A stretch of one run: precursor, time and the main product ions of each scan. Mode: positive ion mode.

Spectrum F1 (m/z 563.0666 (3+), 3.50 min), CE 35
147.3455=26%
147.3537=48%
147.3619=42%
147.3699=40%
147.3773=22%
147.3853=26%
163.1961=22%
173.4581=40%
177.1115=57%
221.1384=29%
255.7426=25%
328.6600=24%
512.6655=24%
545.8905=24%
547.3310=100%
1063.4144=30%
1569.3209=28%
1641.2035=25%

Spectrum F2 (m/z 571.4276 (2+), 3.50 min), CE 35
108.0638=9%
124.8870=8%
125.0381=9%
133.0853=90%
134.0887=13%
138.7116=9%
166.7693=8%
172.0264=8%
173.4515=14%
173.4598=100%
177.1112=38%
185.9924=10%
221.1375=15%
265.1644=11%
280.4342=12%
365.6834=13%
563.4147=20%
718.9634=13%

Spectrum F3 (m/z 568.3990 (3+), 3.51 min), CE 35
147.3453=66%
147.3541=96%
147.3628=83%
147.3711=64%
147.3797=48%
147.3882=44%
173.4609=92%
191.8766=45%
221.1378=65%
311.4995=59%
427.1064=47%
468.6894=53%
489.7147=69%
490.6888=46%
551.4476=100%
904.7458=50%
1052.4396=51%
1246.7413=55%

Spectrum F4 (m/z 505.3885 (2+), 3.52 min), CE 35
123.9275=27%
124.0476=27%
125.8057=25%
132.1077=26%
133.0852=100%
154.7089=25%
166.2514=28%
170.3307=28%
173.4558=62%
173.4649=92%
177.1109=40%
189.3447=28%
189.6439=30%
198.7063=33%
362.7238=42%
414.3419=34%
430.1940=36%
485.0402=40%

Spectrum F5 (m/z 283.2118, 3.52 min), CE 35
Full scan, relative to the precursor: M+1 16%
70.0647=100%
112.0863=32%
283.2119=6%

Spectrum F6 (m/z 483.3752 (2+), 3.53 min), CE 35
133.0854=100%
134.0891=31%
147.3457=26%
147.3548=52%
147.3648=36%
147.3746=34%
160.3021=25%
173.4588=53%
177.1112=66%
182.2131=31%
198.6954=27%
213.2427=27%
219.2668=29%
340.2078=45%
368.7905=27%
406.5415=31%
537.3191=33%
578.2341=31%

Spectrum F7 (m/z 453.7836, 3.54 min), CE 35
78.0663=65%
89.0590=88%
196.9985=78%
267.0962=81%
282.7612=94%
318.7914=100%

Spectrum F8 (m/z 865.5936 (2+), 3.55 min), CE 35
143.9926=53%
161.5050=52%
173.4590=100%
177.1107=56%
196.4299=53%
205.4010=62%
211.3511=59%
259.0131=69%
599.3500=68%
615.4796=70%
819.8920=65%
930.3482=64%
1080.0973=76%
1495.5300=73%

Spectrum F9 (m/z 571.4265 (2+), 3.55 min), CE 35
133.0853=90%
173.4590=100%
177.1113=30%
221.1367=28%
233.8503=12%
243.1498=15%
319.5959=13%
337.3775=12%
359.9139=13%
428.7624=23%
447.9693=12%
629.0961=14%
641.6252=15%
794.3627=13%
817.6375=16%
910.7069=13%
1028.5256=16%
1052.6725=16%

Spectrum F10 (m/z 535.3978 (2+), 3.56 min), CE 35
117.0906=32%
133.0853=100%
162.9678=28%
173.4594=62%
181.0185=36%
190.2093=30%
190.7044=29%
198.7201=28%
205.7250=34%
235.3861=30%
478.3932=36%
482.9567=33%
489.8057=43%
527.3879=38%
702.8938=34%
767.7039=36%
875.5018=32%
881.2307=47%

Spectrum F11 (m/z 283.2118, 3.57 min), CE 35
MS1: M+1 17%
70.0647=100%
89.0592=4%
112.0863=30%
283.2118=7%

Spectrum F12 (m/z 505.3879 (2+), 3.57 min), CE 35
124.0798=11%
126.4165=8%
133.0852=90%
153.0522=9%
173.4609=100%
175.0954=11%
177.1114=41%
186.1176=12%
199.1240=17%
221.1374=29%
274.4886=11%
297.4120=12%
308.8464=11%
362.2224=31%
390.5892=11%
547.3300=13%
652.4077=11%
977.6237=12%

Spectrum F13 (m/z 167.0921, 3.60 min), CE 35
57.8900=26%
64.8881=27%
74.0706=31%
82.0266=30%
84.9592=100%
87.9412=27%
97.0754=62%
110.0707=82%
125.0707=38%
129.9640=30%
167.0920=49%

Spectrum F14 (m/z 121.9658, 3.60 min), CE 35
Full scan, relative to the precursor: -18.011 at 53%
57.9899=38%
82.0520=100%
93.0567=57%
94.0646=63%

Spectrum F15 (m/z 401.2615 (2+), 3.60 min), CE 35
89.0592=37%
103.2513=16%
104.4074=16%
104.5724=15%
120.7289=16%
130.0328=20%
133.0852=35%
133.1918=19%
152.8308=20%
167.2943=22%
173.4603=100%
215.3021=26%
231.0440=26%
277.0976=26%
414.3412=25%
476.5437=24%
590.7955=25%
615.4475=29%

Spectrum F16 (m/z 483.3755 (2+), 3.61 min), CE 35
133.0851=100%
147.3314=32%
147.3498=41%
147.3606=62%
147.3702=40%
147.3808=34%
173.4577=64%
177.1114=58%
204.9429=35%
253.6210=33%
257.1958=35%
283.1731=49%
306.9671=35%
340.2101=59%
432.1119=36%
473.6222=39%
550.6514=41%
564.9199=41%

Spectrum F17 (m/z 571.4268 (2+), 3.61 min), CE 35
117.0904=14%
133.0851=72%
134.0882=12%
155.7616=10%
168.4105=10%
173.4575=100%
173.4666=29%
174.8124=10%
177.1120=21%
178.3815=11%
178.5238=12%
196.9898=11%
296.0472=13%
355.1554=15%
504.5931=14%
563.4164=23%
704.2928=18%
1087.6451=15%

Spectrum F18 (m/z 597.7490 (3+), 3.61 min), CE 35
173.4612=100%
205.1426=30%
249.1947=30%
296.3535=30%
333.2044=30%
348.8956=35%
358.4568=32%
363.4915=30%
418.7536=30%
421.1337=31%
421.4810=32%
438.4457=36%
487.7300=41%
509.2977=31%
612.1010=34%
731.1282=34%
1623.0509=36%
1754.9779=39%

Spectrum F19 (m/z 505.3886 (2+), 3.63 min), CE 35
125.9561=12%
129.1865=11%
133.0851=100%
148.0385=15%
167.8674=14%
173.4563=20%
173.4637=49%
177.1112=43%
191.0915=16%
238.7361=18%
243.1511=23%
279.0150=18%
322.6115=18%
362.2210=47%
415.2530=16%
456.5281=18%
565.1292=22%
635.3837=22%

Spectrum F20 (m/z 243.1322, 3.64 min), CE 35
58.5180=27%
61.9524=30%
63.3406=27%
68.8719=32%
76.8611=30%
94.2371=32%
96.0437=30%
104.8001=27%
121.2992=29%
165.4434=28%
173.4586=100%
213.5435=32%

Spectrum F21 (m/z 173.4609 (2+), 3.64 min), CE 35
84.1939=33%
85.7786=38%
89.4451=31%
96.6612=33%
98.6414=32%
102.5693=40%
116.9464=37%
133.0649=34%
145.9174=40%
146.1589=36%
156.2094=34%
173.4585=100%
213.5825=36%
307.0040=35%
334.1667=42%

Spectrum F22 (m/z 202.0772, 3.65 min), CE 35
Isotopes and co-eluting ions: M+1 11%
58.9963=3%
150.1018=3%
153.8937=3%
202.0768=100%

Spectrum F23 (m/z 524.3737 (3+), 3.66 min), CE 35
133.0853=43%
173.4534=22%
173.4628=100%
175.6818=10%
177.1113=28%
208.0077=10%
283.8401=13%
284.2227=11%
416.1667=12%
428.3613=13%
480.3244=53%
507.4232=58%
659.4646=16%
694.8993=12%
1018.3576=14%

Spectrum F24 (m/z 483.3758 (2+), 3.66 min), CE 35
124.0704=20%
133.0852=100%
140.5485=24%
158.4957=24%
171.5535=25%
173.4599=89%
177.1112=63%
180.2523=30%
215.5132=29%
221.1376=50%
283.1744=47%
284.1786=42%
290.6024=29%
310.2869=27%
340.2081=67%
641.3759=31%
722.7433=31%
874.8994=32%

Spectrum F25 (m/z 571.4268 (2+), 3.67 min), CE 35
133.0852=91%
134.0888=19%
173.4548=35%
173.4643=100%
177.1115=41%
221.1377=33%
282.0060=15%
297.9045=15%
326.0500=17%
403.1472=17%
450.7872=16%
458.0021=19%
554.9014=20%
635.3853=15%
701.2552=16%
733.8188=18%
1031.9874=17%
1135.8860=20%

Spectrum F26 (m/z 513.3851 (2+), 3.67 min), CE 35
124.4938=7%
127.4057=7%
127.8668=9%
133.0851=20%
173.4591=100%
174.0880=9%
177.1113=13%
192.3454=10%
221.1380=16%
264.6803=10%
286.6617=9%
462.6748=11%
485.8210=11%
488.0572=10%
526.1102=11%
801.9673=10%
896.0892=11%
960.8654=11%

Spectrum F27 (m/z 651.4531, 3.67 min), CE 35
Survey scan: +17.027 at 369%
89.0593=100%
105.0443=27%
133.0851=75%
177.1117=47%
236.9013=29%
314.7653=26%
331.9187=29%
385.9443=28%
634.0699=30%

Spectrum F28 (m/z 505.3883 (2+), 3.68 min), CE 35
133.0851=100%
155.0977=19%
173.4618=56%
177.1113=56%
199.1236=28%
221.1374=35%
269.4261=20%
272.2737=21%
284.7582=19%
349.3181=20%
362.2213=49%
362.7242=23%
385.3698=21%
443.0591=25%
582.9670=26%
616.5625=21%
719.1343=21%
723.9871=22%

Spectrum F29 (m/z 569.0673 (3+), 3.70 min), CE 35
173.4535=19%
173.4628=100%
224.8484=10%
229.6637=9%
268.3542=11%
301.7556=9%
391.2565=10%
425.8358=11%
433.9236=12%
464.4489=10%
502.4573=10%
601.6111=10%
604.0185=10%
703.0024=10%
1065.2003=11%
1096.3372=11%
1102.8584=12%
1361.5321=12%

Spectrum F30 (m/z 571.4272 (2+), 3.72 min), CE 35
125.1630=11%
133.0853=97%
134.0888=13%
146.0577=12%
146.6204=12%
173.4547=35%
173.4642=100%
177.1113=39%
183.0156=12%
216.9236=13%
221.1357=13%
222.5019=11%
233.7473=16%
249.6710=13%
428.2597=15%
514.2872=13%
640.3912=13%
667.8835=14%

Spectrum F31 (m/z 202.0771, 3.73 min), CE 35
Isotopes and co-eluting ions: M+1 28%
52.8613=3%
54.2733=3%
54.7625=3%
58.0024=3%
58.8685=3%
86.8332=3%
87.2465=3%
88.4279=4%
101.1507=4%
121.8816=4%
137.3336=3%
164.3703=3%
173.4567=37%
173.4662=19%
202.0769=100%

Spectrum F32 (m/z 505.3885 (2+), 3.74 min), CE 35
133.0852=100%
173.4546=43%
173.4648=73%
177.1111=57%
221.1375=35%
239.1477=14%
269.0657=14%
362.2219=34%
362.7238=16%
459.2774=19%
524.5528=16%
547.3292=19%
577.0565=14%
591.3613=16%
635.3818=17%
707.2265=15%
747.5951=16%
920.4357=15%

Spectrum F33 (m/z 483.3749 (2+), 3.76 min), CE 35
125.8178=18%
131.6517=17%
133.0852=65%
163.3723=18%
173.4565=100%
173.4661=57%
177.1111=45%
177.8791=21%
186.9870=23%
221.1373=36%
222.3663=19%
240.3463=21%
283.1747=53%
284.1762=28%
312.7191=19%
340.2076=44%
353.0022=22%
408.5400=22%

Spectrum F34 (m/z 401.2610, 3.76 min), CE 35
69.0777=32%
73.0277=37%
89.0592=100%
177.1115=51%
212.0737=30%

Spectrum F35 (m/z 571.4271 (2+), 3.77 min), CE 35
117.0904=13%
131.0695=13%
133.0851=97%
134.0886=12%
173.4550=55%
173.4645=100%
177.1112=40%
194.6878=12%
199.1244=19%
207.5356=12%
221.1381=32%
267.1776=14%
279.6060=15%
420.4064=14%
554.7039=14%
563.4108=22%
592.3597=19%
724.5751=15%

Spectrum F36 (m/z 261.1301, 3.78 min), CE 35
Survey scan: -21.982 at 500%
57.3010=24%
63.2620=29%
64.6883=39%
73.6105=30%
81.3504=30%
92.8134=29%
97.9826=29%
123.3768=25%
173.4635=88%
261.1304=100%

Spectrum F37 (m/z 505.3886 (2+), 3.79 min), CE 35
115.7797=13%
127.6451=11%
133.0852=100%
146.9460=11%
173.4646=38%
174.9204=11%
177.1113=53%
202.2009=14%
209.6250=12%
218.7996=13%
221.1372=20%
287.4053=13%
362.2217=40%
362.7231=21%
547.3297=24%
591.3541=26%
670.3784=17%
982.4874=16%

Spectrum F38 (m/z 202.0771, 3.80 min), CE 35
59.9377=3%
111.0481=3%
123.9348=3%
202.0767=100%

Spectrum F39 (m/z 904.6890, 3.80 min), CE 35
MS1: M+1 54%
111.8933=29%
114.9458=26%
117.0338=34%
133.0854=100%
187.8199=39%
250.1419=40%
252.9003=42%
259.1317=43%
278.7545=37%
394.2958=44%
452.7048=43%
768.1841=58%

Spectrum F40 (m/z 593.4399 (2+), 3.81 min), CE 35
133.0847=55%
134.3182=49%
147.3350=55%
147.3542=78%
147.3636=58%
173.4601=100%
177.1114=59%
245.3585=47%
260.5993=49%
329.0734=45%
476.3593=46%
531.2223=54%
564.0623=45%
643.9658=54%
645.3250=48%
689.0059=49%
723.1310=49%
794.2797=50%

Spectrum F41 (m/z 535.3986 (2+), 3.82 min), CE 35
133.0854=74%
138.9433=29%
145.1474=33%
173.4583=100%
173.4657=30%
176.2039=37%
177.1110=45%
191.5516=30%
206.4086=33%
221.1380=32%
254.3976=36%
265.1638=33%
268.7541=38%
312.6202=34%
314.2659=32%
323.0406=32%
425.3024=31%
455.2221=36%

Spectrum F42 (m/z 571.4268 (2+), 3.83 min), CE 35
133.0852=61%
134.0890=10%
144.6581=7%
147.4975=6%
173.4601=100%
177.1111=35%
221.1381=9%
250.0300=10%
266.2241=10%
351.6669=10%
362.6426=10%
394.8212=10%
428.7587=11%
625.4921=10%
949.7188=10%

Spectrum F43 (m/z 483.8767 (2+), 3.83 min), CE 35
115.4376=47%
133.0852=100%
147.3416=61%
147.3507=57%
147.3604=80%
147.3699=46%
147.3790=43%
163.7858=40%
173.4633=86%
221.1368=48%
223.5843=42%
229.8814=40%
320.0870=40%
320.7899=46%
426.8116=43%
450.6639=45%
719.3451=44%
781.5636=48%

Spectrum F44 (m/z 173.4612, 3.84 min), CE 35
52.8661=21%
63.4362=24%
73.0157=21%
82.4269=20%
91.2079=23%
118.6226=25%
158.1333=21%
163.6183=22%
173.4617=100%

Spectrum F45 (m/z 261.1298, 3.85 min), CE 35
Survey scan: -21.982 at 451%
55.1440=32%
60.2407=25%
65.0774=30%
71.4691=25%
71.5713=27%
77.1458=28%
173.4563=100%
173.4653=84%
261.1289=39%

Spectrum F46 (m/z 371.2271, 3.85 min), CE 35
85.0619=41%
89.0592=100%
104.0793=40%
111.0431=47%
204.7903=48%

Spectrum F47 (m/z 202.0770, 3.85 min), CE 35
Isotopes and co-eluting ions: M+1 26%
92.9609=3%
100.0242=3%
102.1411=3%
110.8792=3%
119.0492=3%
182.8389=3%
202.0768=100%

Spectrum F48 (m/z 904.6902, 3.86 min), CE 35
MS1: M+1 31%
99.0189=48%
105.0419=42%
114.9002=45%
133.0854=100%
142.0044=58%
185.0605=73%
212.9299=84%
369.7965=72%
575.3479=76%
664.2842=80%

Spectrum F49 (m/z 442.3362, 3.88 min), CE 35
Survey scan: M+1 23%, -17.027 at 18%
67.2862=12%
67.4033=12%
71.4902=14%
71.5600=13%
78.1379=14%
79.5886=13%
84.1891=12%
85.4266=13%
85.9178=11%
107.7952=12%
112.7640=13%
173.4589=100%
173.4680=23%
277.2849=14%
371.3945=13%

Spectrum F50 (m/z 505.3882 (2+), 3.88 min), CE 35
133.0852=100%
147.3348=17%
147.3437=20%
147.3526=26%
147.3609=26%
147.3708=23%
173.4587=28%
173.4657=16%
177.1113=47%
199.1242=32%
221.1373=33%
362.2214=48%
503.3076=19%
547.3325=24%
563.4225=17%
592.5689=19%
635.3846=26%
930.2527=19%

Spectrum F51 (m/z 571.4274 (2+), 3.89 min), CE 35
117.0898=10%
133.0852=78%
134.0887=11%
160.3212=13%
173.4586=100%
173.4691=18%
177.1114=37%
179.6685=9%
199.1241=13%
209.5533=11%
221.1371=20%
243.1510=13%
357.6010=10%
357.8663=13%
428.7621=26%
536.2642=13%
732.9121=12%
922.2680=14%

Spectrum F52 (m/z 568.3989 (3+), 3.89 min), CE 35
155.6718=25%
156.4599=24%
163.4981=25%
163.7194=26%
173.4578=47%
176.6497=26%
177.1120=41%
180.4033=27%
221.1376=34%
275.4127=26%
309.6450=29%
338.4827=35%
420.9015=35%
469.9111=32%
551.4507=100%
603.2081=30%
1073.1934=31%

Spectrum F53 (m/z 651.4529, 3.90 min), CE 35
83.0235=26%
85.1007=31%
89.0591=100%
133.0853=48%
153.9568=29%
178.0075=28%
314.8829=29%
354.0554=30%
406.8963=30%
453.1523=31%
506.1437=28%

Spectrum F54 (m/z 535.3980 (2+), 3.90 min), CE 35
133.0852=100%
147.3455=43%
147.3551=49%
147.3652=44%
173.4604=80%
188.4677=34%
229.6726=31%
232.4943=31%
241.6097=29%
265.9464=31%
275.5790=31%
283.0711=32%
350.0980=33%
503.9934=42%
513.2072=33%
553.6592=33%
570.7379=34%
681.1162=32%

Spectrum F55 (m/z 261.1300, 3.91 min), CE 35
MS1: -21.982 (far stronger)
77.9030=19%
155.2039=16%
156.0505=18%
261.1299=100%

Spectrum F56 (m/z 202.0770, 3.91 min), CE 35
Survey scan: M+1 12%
58.0711=3%
59.9501=3%
92.0577=3%
125.8769=3%
202.0769=100%

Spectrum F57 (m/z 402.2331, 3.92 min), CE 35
67.8732=45%
70.4848=45%
83.8383=42%
97.8744=41%
103.0380=49%
173.4568=100%
173.4648=91%

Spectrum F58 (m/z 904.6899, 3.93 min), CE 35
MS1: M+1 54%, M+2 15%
110.0025=62%
133.0857=99%
183.8213=90%
197.8818=74%
265.7730=91%
335.1058=90%
370.6675=100%
395.3941=88%
505.0731=85%
520.8950=94%
527.1458=88%
643.8252=89%

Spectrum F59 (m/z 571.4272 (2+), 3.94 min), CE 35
133.0852=100%
134.0886=18%
173.4566=73%
173.4669=38%
177.1112=49%
199.1243=15%
199.6265=17%
221.1371=25%
341.3400=18%
403.5592=12%
409.7036=12%
428.7638=13%
538.7725=12%
538.8595=12%
543.9583=13%
697.4426=13%
847.0853=15%
1097.7594=14%

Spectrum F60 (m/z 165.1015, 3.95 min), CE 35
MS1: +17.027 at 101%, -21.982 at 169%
50.0599=40%
52.0175=55%
58.0167=40%
121.0594=44%
124.0864=100%

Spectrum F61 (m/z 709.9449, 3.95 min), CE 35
82.9793=15%
87.0441=50%
89.0598=99%
89.9752=16%
108.0441=15%
133.0860=100%
177.1120=37%
221.1388=22%
405.3584=16%
455.5219=19%
496.2683=26%
608.3970=26%
664.4583=43%

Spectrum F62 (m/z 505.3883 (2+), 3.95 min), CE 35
124.0798=12%
133.0852=100%
139.8312=11%
157.4465=12%
173.4614=42%
177.1118=33%
177.4756=14%
196.4497=13%
199.1237=17%
204.5667=13%
221.1374=38%
234.2929=13%
242.3794=15%
275.3701=15%
288.4158=14%
318.5338=15%
362.2223=39%
547.3334=28%

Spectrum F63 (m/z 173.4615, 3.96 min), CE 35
61.1101=59%
65.6842=58%
69.4731=50%
71.8102=54%
73.1494=55%
77.5508=65%
94.5836=53%
122.1140=61%
146.6709=59%
149.9736=56%
173.4647=100%

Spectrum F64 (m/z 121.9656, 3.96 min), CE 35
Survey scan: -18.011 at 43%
73.0740=77%
80.0490=100%

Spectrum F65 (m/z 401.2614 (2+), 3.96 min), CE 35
89.0592=100%
126.9717=37%
133.0850=92%
138.2602=38%
162.4738=38%
166.4543=42%
173.4584=64%
177.1111=50%
181.9131=39%
191.3083=50%
222.1040=48%
283.7293=46%
288.4303=51%
343.4251=48%
369.8700=57%
542.7416=55%
570.6068=49%
576.0875=58%

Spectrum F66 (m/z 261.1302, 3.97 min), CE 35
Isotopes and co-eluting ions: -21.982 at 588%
56.0184=13%
132.1159=13%
138.9660=11%
199.9710=12%
241.0579=13%
261.1298=100%

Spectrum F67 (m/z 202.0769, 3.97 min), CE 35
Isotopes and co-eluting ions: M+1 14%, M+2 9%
64.9167=3%
82.0043=3%
94.9099=3%
186.2353=3%
202.0767=100%

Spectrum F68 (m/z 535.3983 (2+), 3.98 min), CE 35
119.1291=21%
133.0852=100%
152.6521=19%
160.4797=21%
173.4556=44%
173.4650=65%
177.1112=33%
192.2135=22%
195.0922=22%
225.5299=28%
239.1453=24%
281.7272=28%
457.1160=25%
457.7896=26%
720.0291=26%
811.5100=27%
931.3809=32%
1026.4910=29%

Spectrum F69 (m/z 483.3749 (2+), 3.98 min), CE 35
133.0851=26%
173.4614=100%
177.1112=14%
189.7042=7%
199.1239=6%
228.6321=6%
250.5668=7%
266.9257=6%
283.1736=12%
287.7919=8%
340.2073=10%
449.3570=7%
456.6311=8%
457.1852=7%
586.9916=8%
643.6311=7%
755.0564=6%
939.2764=7%

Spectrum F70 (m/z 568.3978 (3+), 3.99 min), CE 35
149.3457=8%
173.4534=20%
173.4623=100%
177.1109=10%
196.5472=9%
302.2516=9%
458.3507=11%
551.4482=24%
623.6924=11%
649.9706=11%
737.7532=11%
892.4558=11%
900.1946=10%
953.2909=13%
1245.7104=11%
1255.1597=11%
1283.3417=13%
1549.2412=13%

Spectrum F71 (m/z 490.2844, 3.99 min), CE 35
69.9404=78%
89.0591=100%
138.9748=80%
196.1456=86%
311.8187=88%
483.3120=84%

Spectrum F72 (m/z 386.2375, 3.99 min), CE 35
78.0843=83%
87.0436=77%
108.0764=87%
118.8367=73%
251.2640=96%
325.3286=100%

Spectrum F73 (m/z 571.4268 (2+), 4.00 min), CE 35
117.0902=13%
133.0852=94%
155.3892=13%
173.4552=65%
173.4648=100%
177.1114=42%
193.7085=12%
194.6730=13%
209.9050=13%
221.1374=17%
244.3510=13%
287.1724=14%
320.0530=17%
424.4409=14%
508.7038=13%
636.3834=17%
891.7751=16%
1093.3829=14%

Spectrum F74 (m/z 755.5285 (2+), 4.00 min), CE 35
133.0852=100%
171.4761=28%
173.4628=49%
177.1113=88%
199.1242=34%
203.2643=28%
216.4539=29%
221.1383=29%
492.5517=31%
502.9709=36%
597.4013=34%
612.5028=35%
657.5015=34%
741.4777=32%
768.5924=33%
799.7662=34%
831.6992=31%
1049.6396=36%

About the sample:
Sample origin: Homo sapiens
MS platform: Obitrap ID-X Tribrid
Time: 219 days post-mortem
Method: HILIC, positive ESI, metabolomics
Clinical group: deceased body donor
Material: tibial bone
Decomposition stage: Skeletonised
Dataset: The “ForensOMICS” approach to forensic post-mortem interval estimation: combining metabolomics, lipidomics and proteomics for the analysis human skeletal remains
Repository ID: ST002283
